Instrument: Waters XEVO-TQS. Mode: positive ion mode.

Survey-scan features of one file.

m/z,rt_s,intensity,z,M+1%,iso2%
628.123,418,6.2e6,-,-,-
667.168,418,5.9e6,-,-,-
623.259,421,8.2e6,-,-,-
584.725,421,7.6e6,-,-,-
496.326,421,7.2e6,-,-,-
607.896,421,6.9e6,-,-,-
606.168,424,7.5e6,-,-,-
401.715,424,7.4e6,-,-,-
562.578,424,6.9e6,-,-,-
579.412,424,6.6e6,-,-,-
520.331,424,6.2e6,-,-,-
711.398,424,6.1e6,-,-,-
520.075,424,6.0e6,-,-,-
579.284,427,6.7e6,-,-,-
519.946,427,6.4e6,-,-,-
621.658,430,9.9e6,-,-,-
797.871,430,9.7e6,-,-,-
579.220,430,8.5e6,-,-,-
579.028,430,8.1e6,-,-,-
457.727,430,7.9e6,-,-,-
651.998,430,7.1e6,-,-,-
578.900,433,7.8e6,-,-,-
117.985,437,2.4e7,-,-,-
118.177,437,2.3e7,-,-,-
117.793,437,1.8e7,-,-,-
496.198,437,9.4e6,-,-,-
667.104,437,8.0e6,-,-,-
496.134,437,7.2e6,-,-,-
651.934,437,7.0e6,-,-,-
754.795,437,6.1e6,-,-,-
117.857,440,2.0e7,-,-,-
118.305,440,1.9e7,-,-,-
118.433,440,8.8e6,-,-,-
445.693,440,8.5e6,-,-,-
496.390,440,7.7e6,-,-,-
579.156,440,7.0e6,-,-,-
667.232,440,6.9e6,-,-,-
358.377,440,6.5e6,-,-,-
563.858,440,6.4e6,-,-,-
842.291,440,5.8e6,-,-,-
474.178,443,6.7e6,-,-,-
667.360,443,6.3e6,-,-,-
622.746,446,9.2e6,-,-,-
564.306,446,6.9e6,-,-,-
519.882,446,6.7e6,-,-,-
117.729,449,1.5e7,-,-,-
117.665,449,1.2e7,-,-,-
797.743,449,7.6e6,-,-,-
117.601,449,7.3e6,-,-,-
326.369,449,6.3e6,-,-,-
798.767,452,7.5e6,-,-,-
652.126,452,7.4e6,-,-,-
623.259,452,7.4e6,-,-,-
539.982,452,7.2e6,-,-,-
534.989,452,7.0e6,-,-,-
606.552,452,6.8e6,-,-,-
623.387,452,6.7e6,-,-,-
797.807,456,8.9e6,-,-,-
535.117,456,6.8e6,-,-,-
563.922,456,5.7e6,-,-,-
490.629,459,9.5e6,-,-,-
628.699,459,6.9e6,-,-,-
607.960,459,6.9e6,-,-,-
520.267,459,6.4e6,-,-,-
534.861,459,6.4e6,-,-,-
535.053,459,6.1e6,-,-,-
540.110,462,8.9e6,-,-,-
666.720,462,8.6e6,-,-,-
608.344,462,7.9e6,-,-,-
534.925,462,7.8e6,-,-,-
520.010,462,7.2e6,-,-,-
628.507,462,7.2e6,-,-,-
623.323,462,6.9e6,-,-,-
583.893,462,6.5e6,-,-,-
540.558,465,8.7e6,-,-,-
608.280,465,8.1e6,-,-,-
754.922,465,7.4e6,-,-,-
752.426,465,6.5e6,-,-,-
652.382,465,6.0e6,-,-,-
667.296,465,5.5e6,-,-,-
118.113,468,2.1e7,-,-,-
754.538,468,1.1e7,-,-,-
754.666,468,9.2e6,-,-,-
623.131,468,7.9e6,-,-,-
564.370,468,7.5e6,-,-,-
358.185,468,6.7e6,-,-,-
357.993,468,6.4e6,-,-,-
563.858,468,6.3e6,-,-,-
623.002,471,7.7e6,-,-,-
579.092,471,6.8e6,-,-,-
563.794,471,6.5e6,-,-,-
534.669,475,9.7e6,-,-,-
666.912,475,6.6e6,-,-,-
358.313,475,6.3e6,-,-,-
606.616,475,6.3e6,-,-,-
578.708,478,1.0e7,-,-,-
652.318,478,7.8e6,-,-,-
666.848,478,7.7e6,-,-,-
562.642,478,7.0e6,-,-,-
520.267,478,6.4e6,-,-,-
